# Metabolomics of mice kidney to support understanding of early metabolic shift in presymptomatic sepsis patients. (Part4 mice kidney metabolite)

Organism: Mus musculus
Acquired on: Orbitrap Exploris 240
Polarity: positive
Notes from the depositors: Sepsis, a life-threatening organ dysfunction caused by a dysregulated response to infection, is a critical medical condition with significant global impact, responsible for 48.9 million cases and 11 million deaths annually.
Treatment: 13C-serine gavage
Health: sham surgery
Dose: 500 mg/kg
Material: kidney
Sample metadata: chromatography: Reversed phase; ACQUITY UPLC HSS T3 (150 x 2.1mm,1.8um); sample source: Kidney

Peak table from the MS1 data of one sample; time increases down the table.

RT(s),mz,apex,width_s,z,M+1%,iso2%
513,594.396,2.1e5,3,-,-,-
516,235.169,1.2e6,3,1,15,-
516,256.300,7.5e5,5,1,19,-
518,241.216,1.8e5,22,-,-,-
518,247.167,2.3e5,3,-,-,-
520,267.157,8.9e5,3,-,-,-
520,189.112,6.8e5,3,-,-,-
520,87.044,6.2e5,3,-,-,-
520,129.055,5.6e5,3,-,-,-
520,101.060,3.4e5,5,-,-,-
520,316.321,2.1e5,3,-,-,-
521,189.073,1.5e6,71,-,-,-
521,337.235,5.9e5,3,-,-,-
521,297.242,4.6e5,4,-,-,-
521,332.280,4.4e5,3,-,-,-
521,279.232,4.3e5,3,-,-,-
521,315.253,3.8e5,3,-,-,-
521,353.266,3.5e5,60,-,-,-
522,382.296,4.4e5,4,-,-,-
522,314.850,3.1e5,75,-,-,-
522,181.159,1.9e5,4,-,-,-
522,315.264,6.9e5,6,1,17,-
524,186.185,2.5e5,3,-,-,-
525,279.204,3.9e5,3,-,-,-
526,219.174,6.0e5,5,-,-,-
526,212.201,5.2e5,5,-,-,-
526,98.984,3.9e5,5,-,-,-
526,177.127,3.3e5,7,-,-,-
526,163.075,3.1e5,4,-,-,-
526,211.109,2.6e5,5,-,-,-
526,155.047,1.8e5,3,-,-,-
526,161.096,4.7e5,4,-,-,-
526,614.572,2.8e5,17,-,-,-
526,331.284,1.9e5,53,-,-,-
527,170.118,2.9e5,87,-,-,-
527,269.211,2.5e5,7,-,-,-
527,579.535,1.9e5,12,-,-,-
528,869.662,6.2e5,3,-,-,-
528,474.354,4.9e5,5,-,-,-
528,394.303,4.9e5,3,-,-,-
